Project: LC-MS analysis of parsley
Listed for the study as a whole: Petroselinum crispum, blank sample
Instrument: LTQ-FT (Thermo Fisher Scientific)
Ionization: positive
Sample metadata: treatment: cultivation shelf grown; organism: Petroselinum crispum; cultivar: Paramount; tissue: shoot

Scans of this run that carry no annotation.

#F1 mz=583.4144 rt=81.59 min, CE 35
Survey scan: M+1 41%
492.4543 : 10000
566.4666 : 3542
491.4420 : 2554
221.1451 : 1295
426.4946 : 996
478.4246 : 785
222.2071 : 724
567.5123 : 709
493.5420 : 651
548.5337 : 558

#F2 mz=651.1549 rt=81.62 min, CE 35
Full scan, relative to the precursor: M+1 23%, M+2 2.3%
271.0953 : 10000
519.1535 : 6680
565.1241 : 543
433.2363 : 445

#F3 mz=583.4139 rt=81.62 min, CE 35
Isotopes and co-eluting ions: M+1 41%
492.4937 : 10000
566.4810 : 4050
491.5794 : 2927
221.1456 : 1356
426.4054 : 1169
222.2022 : 895
378.4048 : 871
567.5596 : 818
478.4878 : 702
548.5032 : 638

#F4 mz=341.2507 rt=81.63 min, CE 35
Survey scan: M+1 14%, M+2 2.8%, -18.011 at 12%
323.3065 : 10000
247.2977 : 492
135.0695 : 414

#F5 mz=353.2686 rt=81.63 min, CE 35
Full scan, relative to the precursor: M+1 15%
261.2836 : 10000
335.2924 : 4282
243.1612 : 3311
279.2619 : 699
173.0030 : 479
336.3456 : 439
135.0161 : 432

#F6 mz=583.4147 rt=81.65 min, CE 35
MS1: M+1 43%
492.4560 : 10000
566.4886 : 4226
491.4785 : 2499
221.1456 : 1284
426.4098 : 1171
222.1548 : 797
478.4107 : 744
378.4107 : 710
567.4446 : 696
548.5314 : 670

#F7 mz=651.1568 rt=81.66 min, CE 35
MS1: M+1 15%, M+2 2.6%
271.0842 : 10000
519.2121 : 6396
565.1951 : 818
433.1327 : 546

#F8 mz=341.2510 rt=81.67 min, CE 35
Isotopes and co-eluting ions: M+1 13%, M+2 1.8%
323.2777 : 10000

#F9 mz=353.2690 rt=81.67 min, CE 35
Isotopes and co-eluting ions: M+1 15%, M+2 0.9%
261.2075 : 10000
335.3383 : 4392
243.2168 : 3674
279.2045 : 1062
163.0233 : 742
317.3448 : 538
263.2672 : 476
311.2767 : 402

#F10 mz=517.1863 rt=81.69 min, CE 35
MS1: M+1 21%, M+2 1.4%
323.1385 : 10000
499.3355 : 8423
291.1421 : 2969
429.1534 : 2585
160.8799 : 2465
401.0336 : 2008
204.9287 : 1621
359.2654 : 974
444.5000 : 973
377.8717 : 970

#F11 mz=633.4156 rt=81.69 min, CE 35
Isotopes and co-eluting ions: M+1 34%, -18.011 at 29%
600.4425 : 10000
615.4205 : 2455
616.4816 : 2089
599.4346 : 1549
221.1679 : 1489
541.4449 : 631
573.4464 : 604
556.6165 : 583
508.4864 : 469

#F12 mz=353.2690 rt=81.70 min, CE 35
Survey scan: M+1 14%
261.2676 : 10000
335.3525 : 4524
243.2311 : 3186
279.2278 : 1232
163.0199 : 472
263.2572 : 422

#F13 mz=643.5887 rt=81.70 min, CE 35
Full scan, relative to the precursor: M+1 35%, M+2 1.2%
625.3701 : 10000
611.3542 : 1593
522.5424 : 1099
565.4012 : 1095
351.1644 : 1063
540.2952 : 921
487.1484 : 886
607.4009 : 851
612.7809 : 848
385.6893 : 815

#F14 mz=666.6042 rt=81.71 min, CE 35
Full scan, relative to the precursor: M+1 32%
648.4685 : 10000
578.1328 : 2350
533.9907 : 1639
633.7768 : 1603
649.8424 : 1553
608.5137 : 1488
578.7669 : 1400
501.8291 : 1382
534.9969 : 1327
647.4056 : 1327

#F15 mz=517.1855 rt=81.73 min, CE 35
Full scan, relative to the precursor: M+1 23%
323.2493 : 10000
291.1396 : 3049
498.4006 : 1273
499.4665 : 844
508.5132 : 614
381.6599 : 436
265.1496 : 432

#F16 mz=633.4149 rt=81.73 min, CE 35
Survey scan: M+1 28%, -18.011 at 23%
600.4549 : 10000
599.4936 : 1953
615.3564 : 1758
616.4450 : 1724
221.1530 : 1428
442.4444 : 1088
541.2593 : 926
556.4842 : 530
508.4672 : 517
271.1056 : 482

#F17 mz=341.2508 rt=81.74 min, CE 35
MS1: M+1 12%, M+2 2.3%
325.3477 : 10000
307.2377 : 750

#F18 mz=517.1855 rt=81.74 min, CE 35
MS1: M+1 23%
500.4152 : 10000
323.1828 : 7202
474.6880 : 6646
499.2859 : 5649
292.3116 : 5444
377.3577 : 5410
472.1092 : 4412
437.2850 : 3696
490.4118 : 3679
486.5172 : 3538

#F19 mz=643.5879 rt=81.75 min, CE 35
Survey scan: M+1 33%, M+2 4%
625.4637 : 10000
607.6701 : 2185
627.1838 : 1383
349.0623 : 1368
586.6194 : 1017
506.4041 : 978
630.9710 : 978
608.3007 : 938
626.2805 : 914
602.0743 : 862

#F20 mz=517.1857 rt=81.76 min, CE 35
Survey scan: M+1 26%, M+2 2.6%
323.1611 : 10000
291.2443 : 3455
499.3775 : 1609
498.3303 : 1226
473.4348 : 806
401.4518 : 770
271.1894 : 668
461.4905 : 632
252.1549 : 632
353.3084 : 568

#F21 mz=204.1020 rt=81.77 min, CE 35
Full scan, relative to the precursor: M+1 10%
189.0109 : 10000
188.0231 : 886
163.0753 : 509
146.9266 : 466
173.9830 : 405

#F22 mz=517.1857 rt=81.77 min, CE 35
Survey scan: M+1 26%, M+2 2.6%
500.3240 : 10000
323.1972 : 8110
324.3188 : 7070
499.2499 : 4861
509.3868 : 2876
292.2192 : 2673
414.3525 : 2249
463.4341 : 1544
464.2122 : 1544
475.0266 : 1410

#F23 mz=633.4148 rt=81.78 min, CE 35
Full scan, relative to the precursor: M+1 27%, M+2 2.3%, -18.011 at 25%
600.4646 : 10000
615.4182 : 1747
221.0796 : 1691
616.3878 : 1204
407.3481 : 556
598.7963 : 550
597.5704 : 412
442.3833 : 406

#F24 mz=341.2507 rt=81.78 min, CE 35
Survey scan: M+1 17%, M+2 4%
325.2758 : 10000
324.3170 : 2546
307.3797 : 657

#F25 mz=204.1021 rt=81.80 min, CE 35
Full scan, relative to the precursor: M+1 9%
189.0153 : 10000
188.2318 : 1036
147.0780 : 439
163.0004 : 429

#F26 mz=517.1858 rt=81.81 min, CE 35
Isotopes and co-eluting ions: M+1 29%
324.2775 : 10000
323.1558 : 5913
499.3618 : 4260
500.5439 : 2725
292.0860 : 2273
270.9685 : 2188
302.2901 : 1678
483.5610 : 1289
177.0137 : 1195
502.1207 : 1158

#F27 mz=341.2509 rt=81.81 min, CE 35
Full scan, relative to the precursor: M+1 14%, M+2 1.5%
325.2528 : 10000
307.2787 : 732

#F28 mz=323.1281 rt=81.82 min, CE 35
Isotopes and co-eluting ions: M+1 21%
291.1631 : 10000
160.9626 : 8574
199.0218 : 1555
295.1246 : 869
259.1584 : 827
136.9227 : 770
305.2645 : 607
263.1274 : 574

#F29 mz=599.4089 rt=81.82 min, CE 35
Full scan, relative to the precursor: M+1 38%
581.4465 : 10000
507.4476 : 8223
515.4837 : 6436
391.3566 : 2257
221.1688 : 1971
425.4360 : 989
289.2839 : 911
563.4037 : 900
207.0794 : 757
553.2780 : 732

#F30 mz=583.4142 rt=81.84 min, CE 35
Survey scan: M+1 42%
491.4202 : 10000
565.4533 : 1653
221.1163 : 1318
425.4055 : 1138
477.4317 : 540
399.4327 : 524
377.4252 : 479

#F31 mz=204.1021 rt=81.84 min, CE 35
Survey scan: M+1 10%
189.0062 : 10000
188.0113 : 683
146.9411 : 479
174.0426 : 436

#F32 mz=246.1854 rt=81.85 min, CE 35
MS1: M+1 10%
122.0101 : 10000
104.8933 : 6514
148.0251 : 1881

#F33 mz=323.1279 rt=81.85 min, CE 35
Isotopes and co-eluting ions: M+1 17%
291.1149 : 10000
160.9850 : 7832
199.0966 : 1421
295.0734 : 981
136.9925 : 740
305.2090 : 725
259.0482 : 676
263.1833 : 617

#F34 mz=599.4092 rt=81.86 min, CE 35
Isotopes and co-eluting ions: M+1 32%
507.5212 : 10000
581.3899 : 8091
515.5358 : 2639
221.1807 : 2379
393.1840 : 1370
441.4019 : 1223
488.9240 : 836
262.0617 : 757
399.3968 : 669
425.4639 : 612

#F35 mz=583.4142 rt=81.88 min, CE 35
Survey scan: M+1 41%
491.4200 : 10000
565.4477 : 1705
221.0540 : 1400
425.4786 : 1088
399.4318 : 571
477.5259 : 495
377.3245 : 474

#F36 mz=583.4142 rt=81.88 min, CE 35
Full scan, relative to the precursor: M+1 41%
491.4266 : 10000
565.4710 : 2467
221.1537 : 1720
425.3909 : 1182
566.5384 : 790
492.4870 : 765
477.4128 : 704
377.4161 : 636
385.4349 : 531
399.4609 : 414

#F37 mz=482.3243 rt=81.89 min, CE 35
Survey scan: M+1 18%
464.4912 : 10000
184.0653 : 3186

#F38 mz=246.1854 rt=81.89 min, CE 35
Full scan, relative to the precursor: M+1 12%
121.9618 : 10000
104.9523 : 6919
148.0188 : 1895

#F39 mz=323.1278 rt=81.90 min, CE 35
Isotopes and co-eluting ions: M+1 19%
291.1334 : 10000
160.9794 : 8408
199.0834 : 1331
259.0967 : 905
137.0198 : 830
295.1670 : 788
305.3218 : 710
263.1700 : 662

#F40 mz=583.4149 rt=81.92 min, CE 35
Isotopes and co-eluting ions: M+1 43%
491.3821 : 10000
565.4235 : 1793
221.0561 : 1179
425.3701 : 1085
477.4149 : 606
377.2710 : 455
385.4034 : 415

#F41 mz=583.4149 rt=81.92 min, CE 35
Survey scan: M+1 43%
491.4355 : 10000
565.5128 : 2261
221.2139 : 1628
492.4927 : 1440
425.3527 : 1176
566.6005 : 881
477.4205 : 703
377.3464 : 645
385.4552 : 527
399.4039 : 438

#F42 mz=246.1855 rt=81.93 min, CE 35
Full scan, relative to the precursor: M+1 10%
121.9600 : 10000
104.9441 : 6958
148.0495 : 2012

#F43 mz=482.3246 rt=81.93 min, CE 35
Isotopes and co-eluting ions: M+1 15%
464.4346 : 10000
183.9678 : 3354

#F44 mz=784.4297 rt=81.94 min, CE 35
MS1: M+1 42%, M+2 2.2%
622.3992 : 10000
604.4484 : 1321

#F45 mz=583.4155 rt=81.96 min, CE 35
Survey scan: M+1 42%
491.4285 : 10000
565.4607 : 2649
492.5352 : 2067
221.1248 : 1638
425.4072 : 1199
566.5604 : 1069
477.4360 : 748
377.4432 : 607
399.3397 : 537
375.4031 : 469

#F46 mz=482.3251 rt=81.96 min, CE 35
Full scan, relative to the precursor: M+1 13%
464.4429 : 10000
184.0549 : 3923

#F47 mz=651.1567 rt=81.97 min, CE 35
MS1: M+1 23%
271.0513 : 10000
519.1439 : 5801
520.1158 : 3145
272.1041 : 3008
633.5047 : 416
565.1536 : 406

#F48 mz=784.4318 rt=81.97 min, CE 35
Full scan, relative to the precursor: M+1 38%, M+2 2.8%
622.4678 : 10000
604.4525 : 1232

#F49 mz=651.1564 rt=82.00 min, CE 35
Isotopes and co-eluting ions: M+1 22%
271.0811 : 10000
519.2198 : 6260
565.0825 : 656
433.0615 : 482
475.2175 : 451

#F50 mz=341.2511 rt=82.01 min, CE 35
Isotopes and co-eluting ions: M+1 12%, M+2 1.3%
323.3031 : 10000
135.0833 : 484

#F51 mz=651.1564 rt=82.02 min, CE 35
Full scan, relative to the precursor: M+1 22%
271.0969 : 10000
519.1442 : 6284
520.1754 : 3093
272.1239 : 3013
565.1552 : 612
633.3679 : 548
475.2428 : 468
433.1602 : 404

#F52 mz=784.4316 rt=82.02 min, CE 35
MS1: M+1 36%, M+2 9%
622.4102 : 10000
604.4755 : 1641

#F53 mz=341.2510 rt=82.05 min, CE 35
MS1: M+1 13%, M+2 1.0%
323.2618 : 10000
135.1212 : 443

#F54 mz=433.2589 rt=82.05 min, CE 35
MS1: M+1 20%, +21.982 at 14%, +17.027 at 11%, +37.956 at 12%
251.1823 : 10000
415.1686 : 4348
269.0967 : 3909
215.1365 : 2371
233.1573 : 2245
271.1686 : 1974
146.9834 : 825
165.0049 : 450

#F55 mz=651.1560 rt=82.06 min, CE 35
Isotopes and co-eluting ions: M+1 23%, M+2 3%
271.0729 : 10000
519.1605 : 5522
520.1122 : 2964
272.1544 : 2571
565.2211 : 503
633.3580 : 473

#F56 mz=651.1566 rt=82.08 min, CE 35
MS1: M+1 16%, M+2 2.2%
271.0903 : 10000
519.2352 : 7178
433.1852 : 695
565.0881 : 559
475.2142 : 454

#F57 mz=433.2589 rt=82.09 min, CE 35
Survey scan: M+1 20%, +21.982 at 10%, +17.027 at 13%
251.2018 : 10000
269.1354 : 2876
233.2063 : 2800
415.3066 : 2212
215.1706 : 1788
147.0070 : 731
271.1015 : 682
155.1155 : 460
401.2853 : 406

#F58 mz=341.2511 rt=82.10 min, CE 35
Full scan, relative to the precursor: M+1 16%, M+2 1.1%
323.2776 : 10000
247.2172 : 508

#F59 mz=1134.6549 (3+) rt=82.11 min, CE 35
1440.6400 : 10000
1364.4348 : 6235
1103.3181 : 5029
1116.7917 : 4915
1111.0370 : 3403
932.0900 : 3262
784.9728 : 2649
1083.8940 : 2273
1209.3091 : 2112
1092.6210 : 1895

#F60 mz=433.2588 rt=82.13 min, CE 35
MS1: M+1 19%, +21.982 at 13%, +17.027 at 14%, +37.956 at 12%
251.2092 : 10000
233.2393 : 2822
269.1728 : 2737
415.1672 : 2727
215.1859 : 1893
146.9059 : 748
271.1620 : 524

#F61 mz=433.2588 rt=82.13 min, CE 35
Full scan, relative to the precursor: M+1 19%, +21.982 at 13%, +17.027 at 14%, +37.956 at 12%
251.1334 : 10000
252.1787 : 7031
416.1969 : 3979
269.0440 : 2896
415.1786 : 2473
233.2286 : 2438
269.9872 : 2286
216.1888 : 1782
234.2223 : 1511
215.1971 : 1445

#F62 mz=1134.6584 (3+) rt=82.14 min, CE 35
1050.8101 : 10000
1282.9351 : 7358
1364.2480 : 5698
1407.8035 : 4949
1302.2802 : 4829
923.2452 : 4436
866.8007 : 4121
994.2762 : 3943
1415.7167 : 3574
958.5868 : 3049

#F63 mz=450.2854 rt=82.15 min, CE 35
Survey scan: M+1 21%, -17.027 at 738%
421.5134 : 10000
206.9073 : 8730
348.4181 : 7275
409.3019 : 6392
418.3657 : 6353
394.7517 : 5908
419.2719 : 5459
268.2493 : 5454
283.1393 : 5449
358.2972 : 5430

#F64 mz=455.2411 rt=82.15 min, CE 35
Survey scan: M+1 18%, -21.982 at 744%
291.2927 : 10000
437.2978 : 427

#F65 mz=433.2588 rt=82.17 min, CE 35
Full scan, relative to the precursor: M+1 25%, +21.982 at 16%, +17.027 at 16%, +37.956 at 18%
251.1575 : 10000
252.2525 : 4910
269.0040 : 4385
416.3981 : 3333
415.3091 : 2749
234.1631 : 1976
215.1720 : 1727
270.0527 : 1537
216.1689 : 1483
233.1580 : 1447

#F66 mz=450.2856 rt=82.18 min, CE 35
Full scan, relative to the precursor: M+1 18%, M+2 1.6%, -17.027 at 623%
432.2331 : 10000
428.3954 : 4509
441.1303 : 3330
414.4655 : 2886
394.1490 : 2744
338.3633 : 2668
288.0966 : 2229
344.7761 : 2229
419.3128 : 2076
379.2733 : 2006

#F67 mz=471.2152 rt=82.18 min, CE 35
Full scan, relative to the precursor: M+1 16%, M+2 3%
307.3132 : 10000
430.1580 : 6821
453.4842 : 1313
452.8809 : 1293
218.0214 : 1193
456.1485 : 1036
176.8587 : 654
455.3564 : 451
401.6729 : 429
447.7110 : 428

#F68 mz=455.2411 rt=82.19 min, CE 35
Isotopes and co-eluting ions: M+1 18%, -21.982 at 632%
291.2110 : 10000

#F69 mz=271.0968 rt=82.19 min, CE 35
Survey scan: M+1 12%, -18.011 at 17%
202.9743 : 10000

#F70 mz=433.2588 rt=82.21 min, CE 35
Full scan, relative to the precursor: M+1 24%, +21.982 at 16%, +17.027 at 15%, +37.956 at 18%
251.1747 : 10000
268.9649 : 4031
252.2419 : 3457
415.2079 : 2382
233.1755 : 2051
215.1254 : 1934
416.3308 : 1650
270.1224 : 1272
234.2181 : 930
216.2326 : 760

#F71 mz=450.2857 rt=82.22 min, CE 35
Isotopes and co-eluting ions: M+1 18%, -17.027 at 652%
432.3628 : 10000
433.2874 : 2168
413.7142 : 1388
357.1299 : 1233
289.1354 : 1089
406.8333 : 1019
440.8350 : 967
154.9850 : 913
259.1243 : 870
404.1746 : 801

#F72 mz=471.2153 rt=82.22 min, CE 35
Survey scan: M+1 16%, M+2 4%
307.2743 : 10000
430.1954 : 2661
217.9649 : 1658
453.3446 : 524
452.3568 : 506
177.0387 : 452
231.1962 : 415

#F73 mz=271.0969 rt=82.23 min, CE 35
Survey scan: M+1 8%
202.9716 : 10000

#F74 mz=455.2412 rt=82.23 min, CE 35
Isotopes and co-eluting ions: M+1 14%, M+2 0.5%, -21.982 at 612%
291.1931 : 10000

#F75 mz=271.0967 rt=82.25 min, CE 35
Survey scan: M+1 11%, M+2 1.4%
202.9949 : 10000

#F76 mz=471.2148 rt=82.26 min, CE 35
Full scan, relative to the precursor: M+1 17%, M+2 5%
307.2234 : 10000
430.1211 : 1925
217.9861 : 1844
453.3882 : 881
447.7626 : 587
176.8549 : 476
291.2881 : 462
452.4846 : 407

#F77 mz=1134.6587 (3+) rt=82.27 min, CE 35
1282.9521 : 10000
1458.5646 : 9697
1209.2230 : 8618
1050.6172 : 6675
958.6665 : 6455
1407.9415 : 5645
1302.3235 : 5098
1486.5062 : 4055
1283.6946 : 3296
820.2869 : 3240

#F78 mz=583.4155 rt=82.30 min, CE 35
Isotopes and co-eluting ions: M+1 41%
491.4321 : 10000
565.4753 : 1714
221.1868 : 1294
425.4484 : 1032
399.4133 : 515
477.4442 : 479
515.4839 : 478
377.2666 : 476

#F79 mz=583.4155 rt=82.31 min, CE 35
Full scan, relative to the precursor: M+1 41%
491.4321 : 10000
565.4672 : 2363
492.5416 : 2158
221.1021 : 1738
425.3852 : 1323
566.5869 : 946
515.3911 : 636
377.3834 : 606
477.4247 : 514
399.3492 : 490

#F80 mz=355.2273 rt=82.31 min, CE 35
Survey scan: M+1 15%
148.9791 : 10000
257.1185 : 9819
337.2563 : 8867
313.2279 : 4644
326.3438 : 3315
331.1720 : 2350
191.0724 : 1627
314.2297 : 1201
299.1920 : 1058
205.0164 : 883

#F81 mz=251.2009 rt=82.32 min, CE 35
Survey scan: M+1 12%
215.1931 : 10000
233.2234 : 9028
135.0595 : 2468
151.0918 : 1686
133.0512 : 1630
137.0110 : 1620
123.0762 : 1511
109.0018 : 1498
121.0609 : 1460
195.0345 : 1108

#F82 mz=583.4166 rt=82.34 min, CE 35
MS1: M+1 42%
491.4105 : 10000
565.4695 : 1934
221.1775 : 1226
425.4412 : 1067
515.3239 : 602
477.3961 : 500
399.4041 : 480

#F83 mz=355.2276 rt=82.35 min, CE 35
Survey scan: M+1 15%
148.9886 : 10000
257.1353 : 9419
337.3723 : 6611
313.2411 : 2002
191.0953 : 1484
205.1123 : 1354
331.0793 : 1035
299.2177 : 938
231.1892 : 662
314.3588 : 611

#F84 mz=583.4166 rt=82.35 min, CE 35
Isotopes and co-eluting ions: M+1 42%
491.3984 : 10000
492.4431 : 2664
565.4903 : 2664
221.0536 : 1893
425.3539 : 1078
515.3923 : 989
566.5627 : 911
477.4742 : 679
385.3850 : 474

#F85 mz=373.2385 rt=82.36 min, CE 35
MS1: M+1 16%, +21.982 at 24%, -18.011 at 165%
355.3474 : 10000
273.2129 : 5483
255.1142 : 2344
337.2894 : 2021
191.2024 : 1848
235.2058 : 1437
205.2033 : 1301
317.2457 : 1173
311.2638 : 936
257.1221 : 827

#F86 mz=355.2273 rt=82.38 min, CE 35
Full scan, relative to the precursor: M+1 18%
148.9784 : 10000
257.1702 : 7686
337.2344 : 6152
191.0247 : 1372
205.0708 : 1273
313.2675 : 878
299.2312 : 762
255.1684 : 568
271.1646 : 513
231.1911 : 443

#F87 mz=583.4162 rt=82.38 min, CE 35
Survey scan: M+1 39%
491.5084 : 10000
565.4744 : 1665
221.1564 : 1152
425.4220 : 1136
515.3857 : 1003
399.4335 : 607
377.3713 : 477
477.5303 : 434
385.3664 : 433

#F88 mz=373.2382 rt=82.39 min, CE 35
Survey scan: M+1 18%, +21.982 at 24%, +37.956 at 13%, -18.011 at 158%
355.3171 : 10000
273.2411 : 4719
337.3138 : 4099
317.1896 : 1995
190.9972 : 1611
235.2355 : 1278
255.1787 : 1212
175.1371 : 1166
203.1566 : 1135
296.9626 : 1054

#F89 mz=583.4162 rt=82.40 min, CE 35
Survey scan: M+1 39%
491.4116 : 10000
492.5385 : 2881
565.4635 : 2498
221.2016 : 1603
425.3480 : 1262
566.5049 : 1193
515.4120 : 1147
377.2634 : 846
477.5075 : 613
399.3305 : 610

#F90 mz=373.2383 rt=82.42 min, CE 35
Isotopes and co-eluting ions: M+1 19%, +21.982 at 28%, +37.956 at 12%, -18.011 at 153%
355.3275 : 10000
273.2209 : 4099
337.3455 : 3364
191.1709 : 2429
255.2249 : 1704
317.1134 : 1472
151.0895 : 1438
235.1532 : 1053
259.1955 : 888
175.0938 : 864

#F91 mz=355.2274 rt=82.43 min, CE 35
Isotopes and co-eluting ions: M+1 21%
257.1590 : 10000
149.0094 : 9346
338.2642 : 6948
258.1658 : 5854
337.2512 : 5396
150.0678 : 4749
191.0582 : 1687
205.0505 : 1191
299.2230 : 1132
192.0856 : 908

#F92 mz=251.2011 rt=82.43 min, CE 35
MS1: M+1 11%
215.1886 : 10000
233.2321 : 8623
135.0446 : 2076
132.9995 : 1830
120.9776 : 1714
149.0631 : 1531
94.9914 : 1389
195.1224 : 1307
108.9772 : 1202
123.0501 : 1047

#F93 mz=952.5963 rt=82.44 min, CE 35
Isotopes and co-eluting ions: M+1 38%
943.1323 : 10000
750.7141 : 7510
823.2499 : 6934
885.1145 : 6255
943.8066 : 5947
934.2388 : 5649
906.2477 : 5361
836.3976 : 4697
917.1628 : 4419
865.7866 : 3755

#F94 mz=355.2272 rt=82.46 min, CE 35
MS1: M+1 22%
257.1486 : 10000
148.9938 : 8247
338.2791 : 5835
258.1567 : 5513
337.2571 : 5010
150.0355 : 3540
191.0965 : 1483
205.1567 : 1175
299.2386 : 818
192.1262 : 704

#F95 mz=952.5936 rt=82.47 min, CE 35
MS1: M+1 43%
943.7491 : 10000
934.7268 : 9673
900.5221 : 6167
643.5865 : 6084
937.5645 : 6079
656.4073 : 4653
736.7570 : 4651
933.4260 : 4299
356.1452 : 3936
907.0693 : 3936

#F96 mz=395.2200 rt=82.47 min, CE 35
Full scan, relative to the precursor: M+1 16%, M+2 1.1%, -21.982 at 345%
245.1318 : 10000
377.3191 : 5596
311.1376 : 3394
379.2926 : 2876
376.2267 : 2499
243.1742 : 2148
325.3737 : 1537
146.8967 : 1459
165.1158 : 1200
281.1640 : 850

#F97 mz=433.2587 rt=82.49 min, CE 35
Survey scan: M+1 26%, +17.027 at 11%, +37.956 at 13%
251.1442 : 10000
269.0944 : 3157
215.1924 : 2338
233.1935 : 2316
415.2256 : 1443
146.9891 : 447

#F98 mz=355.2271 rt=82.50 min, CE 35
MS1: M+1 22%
257.1775 : 10000
149.0157 : 7329
338.2717 : 7046
258.2514 : 6577
337.2579 : 4678
150.0287 : 3430
191.0713 : 1573
205.1664 : 1134
256.2966 : 882
299.2403 : 797

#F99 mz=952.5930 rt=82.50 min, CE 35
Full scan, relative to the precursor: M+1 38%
934.3502 : 10000
935.5877 : 9380
641.8959 : 3640
606.5141 : 2917
721.2702 : 2900
466.4196 : 2695
831.7105 : 2681
705.4423 : 2462
854.0405 : 2247
667.6177 : 1794

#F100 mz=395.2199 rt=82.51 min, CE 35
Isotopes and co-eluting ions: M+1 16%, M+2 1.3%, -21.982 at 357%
245.2114 : 10000
377.3814 : 6519
379.1429 : 2856
376.3242 : 2471
311.2178 : 2432
146.9830 : 1580
312.1702 : 1439
188.9810 : 1151
190.0298 : 938
324.9725 : 881

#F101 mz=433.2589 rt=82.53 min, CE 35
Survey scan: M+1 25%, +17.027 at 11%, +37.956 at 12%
251.2159 : 10000
269.1264 : 2922
233.1042 : 2710
415.1497 : 2539
215.1489 : 1608
137.1322 : 506

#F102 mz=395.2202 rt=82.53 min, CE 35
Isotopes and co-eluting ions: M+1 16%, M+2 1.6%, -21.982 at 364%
245.2054 : 10000
377.3747 : 4622
311.2614 : 2852
376.4604 : 2798
379.3551 : 1873
257.2479 : 1411
146.9531 : 873
380.2563 : 572
189.1801 : 555
227.1385 : 526

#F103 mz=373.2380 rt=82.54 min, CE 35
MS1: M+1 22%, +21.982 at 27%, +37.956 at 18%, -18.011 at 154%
356.3775 : 10000
274.1863 : 2374
338.3326 : 2347
312.3562 : 1464
273.0384 : 1345
256.2522 : 1136
191.1408 : 1105
255.1186 : 1068
300.2369 : 978
314.2388 : 581

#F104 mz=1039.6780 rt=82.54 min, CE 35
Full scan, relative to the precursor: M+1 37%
520.4447 : 10000
502.4762 : 3608
623.4207 : 980
534.4490 : 793

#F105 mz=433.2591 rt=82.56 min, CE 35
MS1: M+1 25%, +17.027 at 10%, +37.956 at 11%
251.1001 : 10000
269.1133 : 3445
215.1495 : 3093
233.1130 : 2727
415.1134 : 2372
155.0065 : 585

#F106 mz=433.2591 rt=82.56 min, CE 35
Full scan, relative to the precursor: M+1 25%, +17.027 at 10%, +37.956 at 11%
251.1822 : 10000
351.1900 : 4580
233.1829 : 4058
269.1346 : 3638
252.1212 : 3254
215.2121 : 2659
416.3679 : 2455
415.3294 : 1958
216.2491 : 1104
268.1357 : 819

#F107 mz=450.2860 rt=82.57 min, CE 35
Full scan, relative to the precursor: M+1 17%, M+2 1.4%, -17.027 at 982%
433.1474 : 10000
432.4561 : 1963
409.1584 : 491
268.9479 : 443
251.2374 : 441

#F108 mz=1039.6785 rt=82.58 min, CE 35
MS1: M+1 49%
520.4684 : 10000
502.4241 : 3608
534.4387 : 914
623.3162 : 792

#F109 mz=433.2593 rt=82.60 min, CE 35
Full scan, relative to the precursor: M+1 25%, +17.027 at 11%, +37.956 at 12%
251.1721 : 10000
351.2192 : 4219
252.1451 : 3711
269.2719 : 2788
415.1845 : 1497
416.3433 : 1272
233.2627 : 940
215.1201 : 751
234.1622 : 710
417.2229 : 625

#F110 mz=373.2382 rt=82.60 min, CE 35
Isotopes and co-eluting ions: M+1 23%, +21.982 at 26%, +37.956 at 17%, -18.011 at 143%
356.3404 : 10000
274.2988 : 3928
273.2241 : 2908
338.2889 : 2783
355.7174 : 2632
191.1371 : 2213
236.2252 : 1815
318.3115 : 1666
192.1390 : 1071
337.3558 : 873

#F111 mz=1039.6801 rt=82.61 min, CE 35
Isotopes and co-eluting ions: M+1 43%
520.4652 : 10000
502.4367 : 3782
623.3741 : 950
534.5343 : 800

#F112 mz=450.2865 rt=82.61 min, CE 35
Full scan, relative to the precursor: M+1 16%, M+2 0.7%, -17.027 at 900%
433.1120 : 10000
432.4043 : 2793
269.0280 : 1449
429.3433 : 403

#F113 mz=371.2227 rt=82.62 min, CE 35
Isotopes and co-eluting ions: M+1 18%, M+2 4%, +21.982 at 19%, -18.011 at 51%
353.2529 : 10000
165.0850 : 2020
271.2934 : 1371
149.0341 : 1206
203.1833 : 850
297.2010 : 802
355.2295 : 702
253.2235 : 691
133.0739 : 677
151.1800 : 623

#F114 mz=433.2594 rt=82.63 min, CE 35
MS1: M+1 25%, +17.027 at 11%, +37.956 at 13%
251.2303 : 10000
351.2797 : 4458
268.9708 : 2123
252.1096 : 1951
415.8159 : 1357
414.9075 : 1193
233.2151 : 1051
152.0291 : 1020
270.2115 : 927
215.2632 : 866

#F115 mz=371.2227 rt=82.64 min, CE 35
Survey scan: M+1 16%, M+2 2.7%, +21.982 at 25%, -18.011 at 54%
353.1651 : 10000
165.0657 : 1534
271.2310 : 1179
149.1378 : 1135
355.0273 : 1022
253.1686 : 1003
203.1782 : 654
255.2346 : 648
191.1950 : 580
273.1643 : 554

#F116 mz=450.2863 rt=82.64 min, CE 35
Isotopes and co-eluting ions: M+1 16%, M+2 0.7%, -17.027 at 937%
433.1696 : 10000
268.9858 : 818

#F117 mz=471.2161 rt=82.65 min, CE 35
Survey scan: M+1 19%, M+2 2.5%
307.2832 : 10000
429.9967 : 1222
425.1424 : 961
414.7518 : 485
447.8600 : 403

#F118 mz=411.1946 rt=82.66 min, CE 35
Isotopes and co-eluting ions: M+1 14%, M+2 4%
393.3077 : 10000
392.3855 : 4175
257.1354 : 1639
259.1144 : 1050
175.0476 : 987
365.2130 : 954
258.1683 : 685
225.0691 : 653
227.0883 : 575
312.1483 : 509
